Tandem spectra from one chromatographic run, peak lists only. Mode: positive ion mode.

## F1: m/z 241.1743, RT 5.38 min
strong (>30%): 171.102 184.112 178.131 131.032 197.105 232.923 203.091 172.112 157.081 201.944 170.094 146.096 152.986 188.052 103.054 52.045 104.884
medium (5-30%): 101.952 168.918 130.063 192.152 156.082

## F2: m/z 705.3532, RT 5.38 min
strong (>30%): 437.195
medium (5-30%): 438.201 107.965 486.540 386.141 439.197 632.971 291.155 482.046 368.057 561.150 482.881 582.462 690.236 224.910 302.023 380.673 397.023 289.174 313.670 511.793 431.139 436.109 247.025 329.947 553.312 316.861 435.232

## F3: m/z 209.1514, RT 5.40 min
strong (>30%): 179.103 209.149 164.082 156.988 121.101 119.084 198.037 109.065 140.113 193.113 194.909
medium (5-30%): 145.099 134.105 194.128 105.068 160.910

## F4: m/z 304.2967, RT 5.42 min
strong (>30%): 212.236 304.298 91.055
medium (5-30%): 163.878 214.246 221.064 261.129 133.088 213.246 198.993 171.202 208.111 235.940 302.272 227.881 262.156 215.059 115.855

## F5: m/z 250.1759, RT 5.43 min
strong (>30%): 133.064 200.952 234.957 133.086 106.902 134.938 216.946 150.090 98.981 124.990 174.983
medium (5-30%): 112.862

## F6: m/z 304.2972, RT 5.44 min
strong (>30%): 212.236 91.053 213.239
medium (5-30%): 46.987 246.991 279.123 287.940 105.920 145.080 133.948 215.951 180.920 268.893 99.974 289.164 211.120 243.898 263.922 230.179 295.025 219.083 264.110 209.904 262.047 149.129 178.969 166.801 211.247

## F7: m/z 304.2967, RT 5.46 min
strong (>30%): 212.237 304.293 91.054 205.952 258.128
medium (5-30%): 149.058 139.896 185.945 242.882 173.853 233.927 247.119 213.233 302.283 86.984 145.085 160.116 232.847 255.891 193.999 105.035 131.952 207.147 272.873 160.994 229.139 214.797 175.919

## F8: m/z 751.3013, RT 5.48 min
strong (>30%): 437.192 438.191 337.099
medium (5-30%): 278.292 304.109 509.764 134.073 414.835 341.231 336.936 116.952 153.048 439.201 711.067 303.128 133.058 338.098 537.098 242.897 529.710 239.999 306.206 421.069 617.428 580.748 465.931 612.118 453.139

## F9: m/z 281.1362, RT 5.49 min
strong (>30%): 133.063 105.070
medium (5-30%): 95.046 122.887 252.081 237.140 261.245 215.091 194.904 226.878 100.967 145.087 212.136 251.131 134.068 149.024 196.028 264.194 267.156 107.139

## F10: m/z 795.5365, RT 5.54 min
strong (>30%): 795.538
medium (5-30%): 323.150 734.790 469.154 519.149 445.461 295.011 384.968 481.076 543.946 406.173 642.430 754.265 301.173 456.833 646.371 325.120 479.301 756.585 383.186 368.909 361.144 506.578 349.134 356.386 433.664 745.126 502.969

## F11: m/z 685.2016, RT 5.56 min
strong (>30%): 354.093 356.091
medium (5-30%): 355.098 357.096 294.055 298.046 259.970 300.051 315.194 300.026 354.176 176.998 261.860 300.993 307.363 347.165 353.151 681.481 366.093 320.243 529.967 355.196 372.085 454.789 622.473 298.027 311.182 334.005

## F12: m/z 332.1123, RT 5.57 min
strong (>30%): 154.016 123.043 155.020
medium (5-30%): 117.056 137.057 141.021 276.050 267.159 160.088 162.985 139.059 212.074 144.068 114.007 293.168 98.999 109.028 191.215 245.966 220.053 171.065 170.055 211.067 228.118 184.877 196.078 230.034 156.081

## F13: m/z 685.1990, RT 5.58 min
strong (>30%): 354.095 355.105 356.096 339.068 298.036 588.299
medium (5-30%): 185.105 380.887 428.870 329.235 265.957 410.094 413.920 682.482 353.211 492.755 358.237 416.069 637.742 202.105 395.118 424.831 256.872 366.009 668.319 215.112 569.992 355.793

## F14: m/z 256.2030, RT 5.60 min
strong (>30%): 171.104 184.113 158.091
medium (5-30%): 226.125 170.097 180.054 156.082 169.084 101.978 151.109 152.057 166.084 126.020 222.119 192.102 185.115 245.146 196.011 236.119

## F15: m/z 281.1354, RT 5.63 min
strong (>30%): 133.065
medium (5-30%): 171.856 105.063 150.093 219.174 179.101 103.054 149.027 165.019 239.140 179.030 142.078 164.084 183.063 205.135 134.068 151.004 181.839 209.031 203.909 62.888 105.084 135.167 91.873 206.998 144.080 133.983 174.944

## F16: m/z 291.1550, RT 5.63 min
strong (>30%): 249.182 233.150 250.179
medium (5-30%): 175.015 88.101 66.036 156.976 235.161 191.107 203.122 133.063 217.131 161.097 185.094 203.099 201.127 132.975 158.100 200.870 202.989 220.145 142.075 275.126 131.043 173.135 248.221 234.155 239.134

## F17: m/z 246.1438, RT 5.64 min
strong (>30%): 133.066 116.980 98.993 156.074 127.005 146.065 82.966 98.978 92.053 171.950 177.024 205.041 177.085 120.992 169.998
medium (5-30%): 165.971 177.998

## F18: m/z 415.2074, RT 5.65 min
strong (>30%): 133.064
medium (5-30%): 283.259 105.071 134.067 202.104 185.050 123.115 346.335 284.271 205.087 92.955 116.849 237.006 256.098 337.035 349.127 103.040 218.915 228.916 218.971 131.073 248.068 260.005 340.317 107.081 259.130 391.219 267.036

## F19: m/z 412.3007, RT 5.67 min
strong (>30%): 133.066 234.137 341.239 268.078
medium (5-30%): 290.923 128.105 151.072 297.176 359.244 105.067 283.262 103.092 285.884 106.052 284.254 323.131 163.150 224.144 365.812 336.271 202.105 331.935 51.075 184.161 277.977 341.327 324.205 294.045

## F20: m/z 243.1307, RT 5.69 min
strong (>30%): 131.068 154.067 135.079 160.015 197.108 241.163 153.948 144.915 199.116 129.954 173.958 144.087 193.930 186.124 116.968 230.080
medium (5-30%): 170.092

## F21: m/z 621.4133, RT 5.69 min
strong (>30%): 621.421
medium (5-30%): 290.157 353.136 455.205 291.909 132.992 153.129 321.919 436.234 546.498 572.818 238.021 618.260 549.233 419.319 411.159 400.792 493.962 289.181 519.345 337.217 397.868 468.974 619.394 271.156 340.206 465.411 285.278

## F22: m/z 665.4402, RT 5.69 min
strong (>30%): 665.445 663.317 366.970 662.379 181.081 532.817 354.311 243.941 509.054 221.029 382.968 369.108 495.272 551.320 480.208 326.863
medium (5-30%): 373.796 443.053 289.149 552.316 192.872 337.188 418.875 429.286 544.745 248.005 445.167 603.839

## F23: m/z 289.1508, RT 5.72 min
strong (>30%): 249.184 250.189 186.127 167.109 203.109 134.959 205.050 140.040 142.080 172.073 135.116 177.027 143.834 160.981
medium (5-30%): 136.957 158.120 202.015 219.151 189.033 149.061 209.135 184.069 219.130 211.872 233.157 269.151 269.056
weak (<5%): 54.933

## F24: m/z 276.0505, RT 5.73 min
strong (>30%): 154.017 160.918 95.053 203.131 47.049 109.117 129.073
medium (5-30%): 124.051 168.065 144.937 153.911 198.920 167.998 125.003 260.117 249.905 110.974 141.019 176.147 184.077 156.010 172.120 184.109 274.180 205.133 212.064 216.946 246.150

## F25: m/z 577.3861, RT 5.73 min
strong (>30%): 577.388 465.266 337.945 310.228 305.013 517.745 456.417 310.186 276.952 275.160 346.947 271.176 186.923 286.894 388.954 300.900 211.068 358.396 153.048 271.146 423.913
medium (5-30%): 309.181 393.130 486.286 473.381 574.487 254.911 314.763

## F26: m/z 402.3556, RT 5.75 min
strong (>30%): 283.264 121.100 254.153 282.164
medium (5-30%): 234.905 97.101 126.058 289.147 157.016 250.860 252.043 261.133 284.270 206.120 268.136 273.139 49.025 261.072 285.265 336.162 349.078 96.086 209.074 358.313 225.039 287.164 312.891 341.004

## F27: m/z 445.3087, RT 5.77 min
strong (>30%): 445.312 200.890 190.929
medium (5-30%): 341.136 373.011 364.397 378.045 388.946 129.050 150.923 199.139 271.901 372.792 68.024 203.114 111.026 185.129 278.883 112.966 367.866 256.879 333.194 365.777 119.970 177.091 240.000 369.051 277.993

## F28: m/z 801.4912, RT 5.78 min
strong (>30%): 801.498
medium (5-30%): 421.221 329.173 485.829 199.002 475.010 723.814 190.923 282.990 111.070 597.896 689.373 133.974 761.460 444.764 471.866 459.966 497.760 555.783 327.133 666.766 725.925 236.978 666.956 712.437 416.264 578.822 691.570

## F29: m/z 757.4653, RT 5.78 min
strong (>30%): 757.464
medium (5-30%): 723.584 449.862 432.153 350.836 536.904 509.274 391.187 502.786 613.498 315.177 365.142 499.298 591.359 599.728 514.819 437.178 525.984 577.721 245.117 347.158 419.180 352.982 413.248 195.104 419.229 452.797 373.046

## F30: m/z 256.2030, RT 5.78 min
strong (>30%): 171.102 256.205 172.112 184.109
medium (5-30%): 157.086 156.080 129.072 98.991 190.099 214.121 173.122 141.083 168.078 49.977 125.124 128.055 103.020 231.777 132.075 139.048 170.105 185.109 189.072 181.092 120.995 70.995 226.154 62.994

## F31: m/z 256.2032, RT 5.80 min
strong (>30%): 256.205 171.104 184.109 185.118 156.076
medium (5-30%): 168.078 210.134 170.091 172.110 131.007 76.970 105.066 171.066 229.093 170.962 189.072 143.061 146.084 156.094 213.134 130.070 186.110 165.078 119.080 158.090 234.957 87.121 156.858

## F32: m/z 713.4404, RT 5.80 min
strong (>30%): 713.441
medium (5-30%): 407.169 158.964 147.113 287.136 315.183 463.244 511.013 127.034 474.389 200.095 243.124 199.083 354.903 408.978 476.308 171.066 369.211 509.417 511.360 472.341 535.341 326.995 575.665 610.631 403.709 407.257 438.948

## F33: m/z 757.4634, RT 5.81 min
strong (>30%): 757.474 270.831 401.166 265.960 407.178
medium (5-30%): 384.812 679.868 378.118 517.789 460.200 645.359 313.228 418.101 378.199 428.840 457.216 263.243 336.300 483.984 456.799 311.214 539.216 685.386 261.921 409.094 474.749 360.917 402.179

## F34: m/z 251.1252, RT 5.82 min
strong (>30%): 133.062 103.053
medium (5-30%): 105.069 150.933 133.083 115.981 134.065 243.108 98.973 131.059 166.130 178.923 120.960 248.228 132.077 227.061 145.049 106.078 249.229 163.046 193.148 135.075 155.069 189.115 110.988 157.011
weak (<5%): 199.960

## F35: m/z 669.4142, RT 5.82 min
strong (>30%): 669.416
medium (5-30%): 408.189 301.162 183.114 407.180 415.999 614.227 199.088 366.409 135.014 155.074 200.944 227.118 331.187 336.990 346.661 378.838 489.107 582.259 597.326 487.387 578.854 246.100 315.176 415.127 557.332 605.091 426.071

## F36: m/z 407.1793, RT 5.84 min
strong (>30%): 407.176 249.943 138.061 160.086 276.799 273.117
medium (5-30%): 231.007 50.019 221.144 235.162 359.240 261.103 383.914 122.068 179.104 377.731 389.107 342.995 236.182 367.152 143.035 149.092 271.254 339.215 355.379 131.068 154.017 225.935

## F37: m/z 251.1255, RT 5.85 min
strong (>30%): 133.065 149.026 149.075 195.132 209.111
medium (5-30%): 155.928 193.122 105.066 137.060 206.040 115.049 141.824 98.973 107.081 189.117 194.210 203.099

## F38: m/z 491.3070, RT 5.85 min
strong (>30%): 257.150 230.040
medium (5-30%): 256.139 258.153 133.067 242.057 192.988 281.164 389.227 389.743 251.167 363.242 475.422 232.137 235.171 285.150 179.107 109.061 253.118 276.172 297.814 299.924 148.944 275.158 76.063 247.144 250.009 418.292

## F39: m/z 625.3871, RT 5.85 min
strong (>30%): 625.391 199.091 407.180
medium (5-30%): 388.248 180.982 337.696 291.151 557.252 235.155 267.973 133.056 243.111 334.703 380.937 408.776 391.793 408.195 232.092 332.166 94.063 239.158 349.133 577.232 574.786 298.144 303.145 334.135 369.150

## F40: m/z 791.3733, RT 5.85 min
strong (>30%): 407.176 490.984 219.038 351.137 134.066 408.190 266.229 336.862 382.660 242.922 290.265 503.375
medium (5-30%): 215.132 381.240 639.049 405.131 414.138 488.742 590.153 745.229 409.251 502.813 683.053 251.178 275.153 496.721 414.977 533.110

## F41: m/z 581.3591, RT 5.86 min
strong (>30%): 581.364
medium (5-30%): 259.121 347.169 171.065 407.176 216.855 531.324 559.411 349.152 194.113 238.912 139.071 232.092 317.130 440.672 360.871 270.966 309.093 427.514 114.028 200.101 250.179 127.037 243.124 186.081 355.068 331.148 436.924

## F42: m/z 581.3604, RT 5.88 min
strong (>30%): 581.363
medium (5-30%): 307.143 321.972 93.070 331.148 337.133 437.190 370.899 419.196 579.366 226.956 157.075 168.995 259.940 355.166 404.458 306.972 365.134 405.171 446.091 577.868 276.859 310.789 235.888 509.269 161.095 347.169 461.366

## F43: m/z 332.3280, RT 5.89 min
strong (>30%): 219.038 240.268 332.331
medium (5-30%): 121.067 187.016 241.267 149.102 233.182 239.008 283.047 213.108 220.047 127.013 171.992 141.040 146.814 154.016 121.102 93.068 91.053 107.045 178.947 242.277 189.030 219.168 329.734 86.071 255.121

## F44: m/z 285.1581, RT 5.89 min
strong (>30%): 173.034 147.112 111.074 234.116 136.064 95.052
medium (5-30%): 132.096 242.157 198.042 155.027 107.085 186.119 212.133 174.045 179.138 128.082 169.071 72.955 118.074 140.915 185.113 198.135 105.072 221.064 51.002 129.109 199.136 182.132

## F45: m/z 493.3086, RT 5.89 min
strong (>30%): 493.313
medium (5-30%): 393.327 421.220 300.772 405.183 164.973 366.253 189.093 281.899 338.091 369.115 377.259 134.989 393.047 276.945 173.119 111.043 166.069 491.209 286.880 307.936 144.049 171.056 307.137 445.226 319.161 232.951 273.758

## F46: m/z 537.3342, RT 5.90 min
strong (>30%): 214.919 353.162 461.486 365.362 428.849 241.930 324.169 213.129 321.169 341.231 135.003 507.497 348.260 429.484 519.167 155.064 399.024 480.265 275.051 315.187 156.074 464.094 253.176 495.365 209.097 293.212 366.835 288.853

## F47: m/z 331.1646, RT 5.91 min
strong (>30%): 219.041
medium (5-30%): 187.016 121.067 149.096 240.270 109.063 201.136 171.989 311.288 243.089 243.065 45.069 196.876 91.055 127.016 168.081 227.149 241.272 218.024 329.210 173.109 216.914 167.032 221.052 220.038 239.874 278.172 295.118

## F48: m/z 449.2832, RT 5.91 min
strong (>30%): 449.284
medium (5-30%): 265.993 188.926 192.028 215.088 382.391 157.078 256.085 112.048 127.039 228.952 314.862 323.228 389.068 133.102 351.705 271.097 221.876 425.931 282.876 445.176 174.095 341.235 337.170 326.169 199.097 253.214 367.221

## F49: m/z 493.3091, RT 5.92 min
strong (>30%): 493.309 167.079 374.019 147.943 490.685
medium (5-30%): 392.338 405.153 166.927 133.983 140.958 381.182 171.059 433.888 182.963 367.153 412.831 481.797 148.881 289.046 128.042 353.140 194.910 233.045 228.904 304.881 269.141 374.828 262.276

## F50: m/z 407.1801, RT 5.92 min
strong (>30%): 133.066 405.259 355.252
medium (5-30%): 328.358 157.086 200.079 323.215 106.999 200.031 335.389 341.228 236.938 297.235 185.896 296.885 310.930 191.110 194.857 361.220 380.098 277.002 293.131 184.020 284.076 369.162 107.083 145.095 251.084

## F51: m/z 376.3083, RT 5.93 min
strong (>30%): 311.296 123.115 145.049 202.112 279.878 172.117 338.315 109.108 162.076 176.990 187.092 302.188 350.191 357.187 132.907 367.294 163.031 199.064 341.095 102.096 198.867 203.111 314.202 328.152 312.285 320.186 339.953 369.343

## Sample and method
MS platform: maXis
Run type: standard
Extract: methanol
Dose: 10 µM
Project: NIH Pharmacologically Active Library
